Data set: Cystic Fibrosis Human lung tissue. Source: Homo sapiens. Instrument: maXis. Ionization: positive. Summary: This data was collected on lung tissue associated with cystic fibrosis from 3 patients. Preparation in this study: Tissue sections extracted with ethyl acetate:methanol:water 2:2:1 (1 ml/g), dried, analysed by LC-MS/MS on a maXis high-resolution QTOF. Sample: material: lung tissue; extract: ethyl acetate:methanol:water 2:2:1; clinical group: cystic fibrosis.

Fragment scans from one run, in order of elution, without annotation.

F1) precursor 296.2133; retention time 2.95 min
# abundant (over 50%)
296.213
# low abundance (up to 10%)
98.098, 105.076, 116.069, 158.117

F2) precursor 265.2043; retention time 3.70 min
# abundant (over 50%)
265.204
# less abundant (10 to 50%)
198.156, 235.174, 244.180
# low abundance (up to 10%)
105.070, 107.086, 110.097, 112.112, 121.101, 126.091, 140.108, 147.115, 161.133, 199.157, 205.164, 206.172, 207.161, 213.161, 214.169, 215.177, 245.184, 256.198

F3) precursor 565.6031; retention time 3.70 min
# abundant (over 50%)
565.602
# less abundant (10 to 50%)
129.102
# low abundance (up to 10%)
102.057, 104.051, 130.083, 130.104, 147.113, 185.092, 209.089, 213.087, 215.138, 222.124, 226.119, 240.134, 244.129, 258.144, 262.142, 332.125, 344.128, 409.205, 410.210, 559.605

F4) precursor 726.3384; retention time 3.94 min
# abundant (over 50%)
726.339
# less abundant (10 to 50%)
129.102, 226.118, 240.134, 294.180, 544.204
# low abundance (up to 10%)
199.107, 222.121, 244.132, 277.152, 314.174, 344.132, 355.167, 374.172, 397.163, 405.208, 415.158, 423.218, 526.197, 536.311, 545.204, 658.266

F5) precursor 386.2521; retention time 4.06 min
# abundant (over 50%)
386.251
# low abundance (up to 10%)
98.097, 158.118

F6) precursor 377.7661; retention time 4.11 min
# abundant (over 50%)
375.262, 375.763
# less abundant (10 to 50%)
115.076, 116.072, 116.107, 158.117, 376.263
# low abundance (up to 10%)
98.098, 113.061, 117.072, 117.110, 121.100, 127.075, 138.128, 156.138, 159.122, 174.150, 186.148, 296.213, 296.715, 337.234, 337.733

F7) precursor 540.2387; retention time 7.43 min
# abundant (over 50%)
184.074
# less abundant (10 to 50%)
104.108, 146.983, 483.246, 526.327
# low abundance (up to 10%)
125.002, 337.270, 484.246

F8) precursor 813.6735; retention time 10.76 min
# abundant (over 50%)
184.073
# less abundant (10 to 50%)
124.998, 813.671
# low abundance (up to 10%)
146.982, 185.075, 207.995, 632.566, 810.587, 811.574, 811.666

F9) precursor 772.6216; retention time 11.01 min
# abundant (over 50%)
184.074
# less abundant (10 to 50%)
772.623
# low abundance (up to 10%)
125.001, 146.983, 185.074, 709.514, 756.563, 768.582, 769.583, 770.594

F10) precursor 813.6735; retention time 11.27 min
# abundant (over 50%)
184.073
# less abundant (10 to 50%)
813.681
# low abundance (up to 10%)
98.983, 125.000, 146.982, 185.076, 207.997, 404.906, 810.601, 811.572, 811.612, 811.666

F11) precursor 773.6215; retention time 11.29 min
# abundant (over 50%)
184.074
# less abundant (10 to 50%)
773.623
# low abundance (up to 10%)
125.003, 174.956, 185.077, 264.264, 770.594, 771.595

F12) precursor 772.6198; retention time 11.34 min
# abundant (over 50%)
184.074
# less abundant (10 to 50%)
768.580, 769.591, 772.621
# low abundance (up to 10%)
125.000, 146.981, 185.077, 564.531, 770.586

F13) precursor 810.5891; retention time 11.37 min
# abundant (over 50%)
184.075
# less abundant (10 to 50%)
146.981, 337.273, 359.259, 808.585
# low abundance (up to 10%)
125.001, 185.079, 200.954, 207.998, 335.255, 338.277, 361.274, 404.919, 742.581, 757.469, 810.595

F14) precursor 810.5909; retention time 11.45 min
# abundant (over 50%)
184.074
# less abundant (10 to 50%)
146.982, 311.258, 385.275, 810.596
# low abundance (up to 10%)
104.108, 125.000, 185.079, 207.999, 312.261, 337.270, 359.263, 361.271, 386.272, 742.560, 807.639, 808.578, 808.628

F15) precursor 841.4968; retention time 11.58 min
# abundant (over 50%)
184.073
# less abundant (10 to 50%)
185.075, 337.274, 361.270, 362.276, 481.231, 838.634, 839.478, 839.624, 841.508
# low abundance (up to 10%)
133.102, 194.998, 269.222, 287.238, 338.281, 339.281, 363.282, 383.255, 385.275, 463.227, 482.230, 561.479

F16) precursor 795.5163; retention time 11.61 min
# abundant (over 50%)
184.073
# less abundant (10 to 50%)
146.981, 337.274, 361.274
# low abundance (up to 10%)
119.087, 125.003, 163.149, 176.992, 195.007, 311.273, 338.275, 362.265, 735.520, 780.576, 792.466

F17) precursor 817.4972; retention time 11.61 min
# abundant (over 50%)
184.073, 817.495
# less abundant (10 to 50%)
185.076, 195.002, 337.272, 338.276, 339.285, 361.274, 362.275, 363.282, 457.231, 481.229, 482.231, 813.688, 814.690, 815.687
# low abundance (up to 10%)
95.083, 120.967, 340.285, 458.232, 463.229, 813.631

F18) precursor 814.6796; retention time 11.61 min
# abundant (over 50%)
184.074, 337.273, 361.273
# less abundant (10 to 50%)
338.275, 339.281, 362.275, 481.234, 812.617
# low abundance (up to 10%)
119.085, 125.000, 135.118, 185.077, 195.005, 263.237, 269.226, 457.234, 623.499, 759.491, 777.500, 811.665, 812.545, 814.681

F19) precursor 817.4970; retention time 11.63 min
# abundant (over 50%)
184.074, 817.495
# less abundant (10 to 50%)
176.992, 185.076, 337.274, 338.273, 339.283, 361.272, 362.277, 457.232, 463.221, 481.229, 814.675, 815.700
# low abundance (up to 10%)
195.004, 360.267, 401.254, 439.217, 458.226, 482.235, 760.477, 813.689

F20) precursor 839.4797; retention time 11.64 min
# abundant (over 50%)
184.074
# less abundant (10 to 50%)
337.273, 338.278, 339.276, 361.271, 387.290, 461.203, 485.204, 839.488
# low abundance (up to 10%)
146.984, 185.081, 362.280, 363.289, 364.296, 388.294, 462.211, 479.207, 647.498, 768.584, 769.584, 835.592, 837.666

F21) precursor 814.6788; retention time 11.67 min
# abundant (over 50%)
184.074, 337.272
# less abundant (10 to 50%)
338.277, 339.288, 340.291, 359.258, 361.274, 362.276, 759.496, 777.501, 812.617
# low abundance (up to 10%)
146.982, 185.078, 311.256, 360.261, 459.251, 461.199, 479.210, 481.226, 778.501, 795.513, 814.671

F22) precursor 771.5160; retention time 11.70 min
# abundant (over 50%)
184.073
# low abundance (up to 10%)
146.982, 185.077, 337.272, 338.274, 768.579, 769.588

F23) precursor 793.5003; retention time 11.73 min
# abundant (over 50%)
184.073, 337.272, 457.231, 793.502
# less abundant (10 to 50%)
146.981, 185.079, 194.999, 338.276, 339.284, 439.223, 458.237, 459.243, 605.551, 736.514
# low abundance (up to 10%)
125.002, 265.250, 340.295, 359.256, 460.258, 531.266, 606.552, 790.550

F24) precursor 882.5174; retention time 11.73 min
# abundant (over 50%)
184.074, 283.019
# less abundant (10 to 50%)
265.014, 313.275, 599.511, 600.506, 601.508, 882.516
# low abundance (up to 10%)
185.077, 203.050, 203.175, 286.988, 314.278, 367.284, 461.205, 463.224, 602.512, 621.492, 815.475, 816.477, 878.706, 879.696

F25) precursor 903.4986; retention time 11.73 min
# abundant (over 50%)
625.519
# less abundant (10 to 50%)
184.076, 286.992, 339.283, 626.520, 903.489
# low abundance (up to 10%)
105.073, 283.020, 288.000, 305.002, 313.272, 340.283, 623.506, 627.528, 647.515, 768.587

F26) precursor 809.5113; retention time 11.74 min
# abundant (over 50%)
184.073
# less abundant (10 to 50%)
311.257, 313.276, 361.274, 807.641
# low abundance (up to 10%)
125.000, 185.078, 237.217, 314.280, 337.271, 338.271, 339.293, 385.272, 387.286, 549.492, 624.530, 624.578, 627.529, 759.482, 777.506, 806.572, 807.564

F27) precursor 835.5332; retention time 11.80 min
# abundant (over 50%)
339.288, 385.271
# less abundant (10 to 50%)
184.073, 337.273, 340.291, 386.275, 387.290, 575.507
# low abundance (up to 10%)
121.101, 131.086, 146.982, 149.130, 198.976, 361.278, 363.287, 388.295, 576.505, 785.522, 803.510, 804.521, 821.536, 833.633

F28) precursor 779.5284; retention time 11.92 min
# abundant (over 50%)
184.073
# less abundant (10 to 50%)
185.076, 779.538
# low abundance (up to 10%)
146.981, 186.078, 325.270, 339.293, 340.291, 361.274, 362.276, 598.557, 762.509, 776.528

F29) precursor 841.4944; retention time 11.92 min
# abundant (over 50%)
184.073, 339.289
# less abundant (10 to 50%)
185.077, 337.274, 338.277, 340.294, 387.286, 389.302, 463.220, 485.205, 838.631, 839.635, 841.496
# low abundance (up to 10%)
163.153, 198.971, 341.300, 385.272, 464.230, 486.206, 503.217, 563.494, 805.530

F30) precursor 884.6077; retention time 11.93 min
# abundant (over 50%)
884.609
# low abundance (up to 10%)
184.075, 265.012, 283.020, 284.023, 347.099, 365.107, 601.514, 603.533, 611.540, 722.549, 817.492, 880.692, 881.696

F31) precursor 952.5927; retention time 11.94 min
# abundant (over 50%)
884.610, 885.607
# less abundant (10 to 50%)
886.608, 906.585, 952.595
# low abundance (up to 10%)
815.472, 817.506, 818.482, 907.590

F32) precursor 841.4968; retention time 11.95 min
# abundant (over 50%)
184.074
# less abundant (10 to 50%)
198.975, 337.274, 339.290, 387.286, 388.284, 463.222, 485.205, 585.523, 838.631, 839.635, 841.491
# low abundance (up to 10%)
185.077, 385.274, 389.305, 464.215, 486.205, 649.522, 650.527, 651.516, 787.522, 839.479

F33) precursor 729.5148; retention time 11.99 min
# abundant (over 50%)
184.074
# less abundant (10 to 50%)
185.077, 339.290, 729.525
# low abundance (up to 10%)
125.001, 186.081, 311.260, 312.259, 313.274, 337.269, 340.290, 392.292, 394.297, 711.504, 727.566

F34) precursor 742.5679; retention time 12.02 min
# abundant (over 50%)
184.073
# low abundance (up to 10%)
125.000, 146.983, 313.274, 339.284, 738.521, 740.522, 742.575

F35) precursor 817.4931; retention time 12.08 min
# abundant (over 50%)
184.074, 339.288, 625.518, 626.522
# less abundant (10 to 50%)
195.003, 198.975, 337.273, 340.290, 363.289, 365.306, 461.204, 463.215, 627.521, 813.673, 815.481, 817.490
# low abundance (up to 10%)
185.076, 313.276, 361.275, 364.294, 814.675, 815.694

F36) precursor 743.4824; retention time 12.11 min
# abundant (over 50%)
184.073
# less abundant (10 to 50%)
195.003, 550.488, 551.493, 743.480
# low abundance (up to 10%)
125.000, 135.117, 166.064, 185.077, 196.004, 219.216, 312.259, 549.487, 552.493

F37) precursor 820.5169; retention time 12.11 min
# abundant (over 50%)
195.003, 339.288, 820.515
# less abundant (10 to 50%)
146.984, 184.073, 340.294, 363.285, 364.292, 461.198, 463.222, 483.247, 627.524, 647.501, 817.495, 818.494
# low abundance (up to 10%)
163.148, 365.302, 459.242, 507.255, 626.517, 628.529, 816.495

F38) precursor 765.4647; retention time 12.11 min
# abundant (over 50%)
575.503
# less abundant (10 to 50%)
184.074, 198.976, 311.256, 576.504, 577.504, 765.459
# low abundance (up to 10%)
135.117, 137.133, 153.124, 185.078, 195.001, 237.221, 247.244, 312.261, 337.276, 339.290, 489.270, 711.485, 762.510, 762.592, 763.603

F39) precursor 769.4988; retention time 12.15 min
# abundant (over 50%)
184.074
# less abundant (10 to 50%)
195.004, 576.510, 577.516, 769.498
# low abundance (up to 10%)
125.002, 146.983, 176.993, 185.078, 197.005, 337.264, 415.217, 495.448, 517.424, 575.505, 578.513, 700.485, 700.528, 701.482, 766.474, 766.536, 767.554

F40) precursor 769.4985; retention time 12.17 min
# abundant (over 50%)
184.074
# less abundant (10 to 50%)
195.003, 576.505, 577.513, 769.502
# low abundance (up to 10%)
125.001, 146.982, 185.080, 339.284, 517.431, 575.505, 598.489, 709.517, 766.524

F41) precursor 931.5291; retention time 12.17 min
# abundant (over 50%)
286.991, 931.532
# less abundant (10 to 50%)
198.976, 653.553, 654.548
# low abundance (up to 10%)
283.020, 287.994, 288.998, 305.007, 655.554, 791.487

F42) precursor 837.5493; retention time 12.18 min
# abundant (over 50%)
184.073
# less abundant (10 to 50%)
339.291, 341.297, 387.293, 577.517, 578.525, 787.516, 834.656
# low abundance (up to 10%)
146.979, 173.130, 185.080, 198.972, 295.248, 340.292, 517.425, 650.582, 700.480, 701.484, 805.538, 806.543, 833.634, 835.656

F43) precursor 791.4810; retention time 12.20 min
# abundant (over 50%)
184.073
# less abundant (10 to 50%)
185.076, 198.975, 313.275, 337.272, 339.290, 340.290, 599.500, 605.554, 788.612, 791.485
# low abundance (up to 10%)
125.001, 146.982, 195.005, 199.978, 338.278, 352.285, 601.513, 737.516, 738.505, 756.527, 789.622

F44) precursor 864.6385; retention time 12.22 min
# abundant (over 50%)
522.521, 540.534
# less abundant (10 to 50%)
184.073, 264.266, 266.282, 283.019, 284.295, 302.305, 520.516, 523.524, 541.536, 542.544, 603.538, 864.651
# low abundance (up to 10%)
145.099, 256.263, 257.260, 389.300, 511.220, 702.581, 860.532, 861.549

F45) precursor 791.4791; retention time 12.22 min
# abundant (over 50%)
184.074
# less abundant (10 to 50%)
198.974, 216.984, 337.273, 339.289, 599.507, 601.518, 737.504, 788.614, 791.479
# low abundance (up to 10%)
146.982, 185.072, 195.005, 313.272, 335.268, 338.280, 340.288, 341.303, 437.195, 605.539, 647.504, 789.616

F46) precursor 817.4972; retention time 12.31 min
# abundant (over 50%)
184.074
# less abundant (10 to 50%)
185.076, 198.975, 339.290, 340.293, 341.304, 361.273, 363.291, 364.293, 625.515, 626.518, 814.674, 817.500
# low abundance (up to 10%)
133.099, 146.982, 159.116, 313.270, 483.255, 627.516, 763.537, 781.543, 813.678

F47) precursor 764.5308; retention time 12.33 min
# abundant (over 50%)
184.074, 575.505, 576.510
# less abundant (10 to 50%)
313.273, 339.290, 623.505, 762.597, 764.522
# low abundance (up to 10%)
110.104, 123.118, 137.135, 185.078, 265.260, 311.262, 337.274, 340.289, 577.512, 624.506, 625.501, 705.508, 760.474, 760.592

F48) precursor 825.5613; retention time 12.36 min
# abundant (over 50%)
184.072
# less abundant (10 to 50%)
339.289, 822.638, 823.651
# low abundance (up to 10%)
185.076, 340.304, 389.305, 551.499, 821.531, 822.532, 823.544

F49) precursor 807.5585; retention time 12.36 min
# abundant (over 50%)
184.073
# low abundance (up to 10%)
124.999, 146.982, 185.078, 207.993, 337.274, 338.278, 339.288, 353.300, 621.471, 624.582, 625.514, 751.521, 803.539, 804.543, 805.546, 807.568

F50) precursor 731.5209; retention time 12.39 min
# abundant (over 50%)
184.073
# less abundant (10 to 50%)
124.997, 146.984, 185.077, 339.290, 727.505, 728.519, 729.525
# low abundance (up to 10%)
166.065, 294.317, 313.270, 340.301, 341.315, 392.294, 523.459, 667.536

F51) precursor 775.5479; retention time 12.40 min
# abundant (over 50%)
184.074
# less abundant (10 to 50%)
339.290, 772.623, 773.628
# low abundance (up to 10%)
124.999, 146.983, 185.077, 186.075, 340.294, 341.306, 433.232, 434.241, 459.253, 460.251, 771.513, 772.525, 773.527

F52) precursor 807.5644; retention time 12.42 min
# abundant (over 50%)
184.073
# less abundant (10 to 50%)
146.981, 804.548
# low abundance (up to 10%)
124.996, 166.058, 185.077, 195.008, 207.996, 328.302, 614.523, 615.521, 625.522, 752.539, 803.533

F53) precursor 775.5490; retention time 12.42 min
# abundant (over 50%)
184.074
# less abundant (10 to 50%)
339.289, 772.621, 773.628
# low abundance (up to 10%)
104.109, 125.001, 185.079, 313.275, 340.293, 341.301, 433.235, 771.516, 772.526, 773.527

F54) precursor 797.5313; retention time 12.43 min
# abundant (over 50%)
184.074, 339.290, 340.292, 459.249, 797.529
# less abundant (10 to 50%)
146.981, 185.073, 195.002, 341.297, 460.251, 795.513
# low abundance (up to 10%)
120.967, 176.991, 342.303, 361.266, 379.286, 441.241, 667.435, 793.496, 794.501, 794.604, 795.601

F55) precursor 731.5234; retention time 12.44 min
# abundant (over 50%)
184.073
# less abundant (10 to 50%)
185.077, 728.522, 729.526
# low abundance (up to 10%)
124.999, 146.983, 313.275, 339.290, 544.438, 589.575, 713.515, 727.514, 731.532

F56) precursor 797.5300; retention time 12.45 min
# abundant (over 50%)
184.074, 339.290, 340.292, 459.248, 797.529
# less abundant (10 to 50%)
195.003, 341.298, 441.235, 460.249, 795.516
# low abundance (up to 10%)
120.967, 146.982, 176.991, 185.076, 265.251, 342.301, 361.276, 379.276, 461.252, 793.497, 794.504, 795.595

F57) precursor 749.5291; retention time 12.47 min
# abundant (over 50%)
184.073
# less abundant (10 to 50%)
185.078, 313.272, 314.275, 339.288, 340.290, 563.500, 713.513, 746.603, 747.605
# low abundance (up to 10%)
98.986, 121.100, 125.000, 146.978, 311.256, 341.303, 564.508, 567.435, 577.507, 714.498, 726.498, 746.498

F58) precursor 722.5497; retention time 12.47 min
# abundant (over 50%)
184.073, 722.550
# less abundant (10 to 50%)
720.591
# low abundance (up to 10%)
146.984, 185.075, 313.274, 361.269, 521.452, 543.433, 667.418

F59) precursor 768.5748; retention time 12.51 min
# abundant (over 50%)
184.073, 313.273, 339.288
# less abundant (10 to 50%)
314.276, 340.292, 341.305, 433.229, 459.247, 713.511, 714.512
# low abundance (up to 10%)
97.099, 311.258, 415.221, 507.269, 575.500, 577.515, 623.502, 624.506, 731.525, 764.521, 765.507, 768.582

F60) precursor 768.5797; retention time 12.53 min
# abundant (over 50%)
184.073, 313.273, 339.289
# less abundant (10 to 50%)
195.002, 314.277, 340.290, 713.506, 714.511
# low abundance (up to 10%)
146.980, 155.011, 185.076, 239.231, 303.273, 311.256, 315.287, 341.300, 415.209, 433.235, 459.247, 731.530, 732.519, 765.525

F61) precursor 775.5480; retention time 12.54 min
# abundant (over 50%)
184.073, 339.289
# less abundant (10 to 50%)
340.292, 772.612, 773.623
# low abundance (up to 10%)
109.101, 125.001, 135.114, 149.133, 185.076, 186.078, 265.250, 341.299, 589.518, 593.464, 739.527, 740.526, 771.515, 772.513

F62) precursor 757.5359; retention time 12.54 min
# abundant (over 50%)
184.073
# less abundant (10 to 50%)
339.288, 754.533, 755.532
# low abundance (up to 10%)
125.002, 185.075, 337.266, 340.293, 564.506, 617.511, 704.523, 726.498, 739.533, 740.529

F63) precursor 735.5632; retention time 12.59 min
# abundant (over 50%)
184.072
# less abundant (10 to 50%)
185.075, 731.542, 732.540, 733.548
# low abundance (up to 10%)
549.479, 599.501, 667.515, 668.525
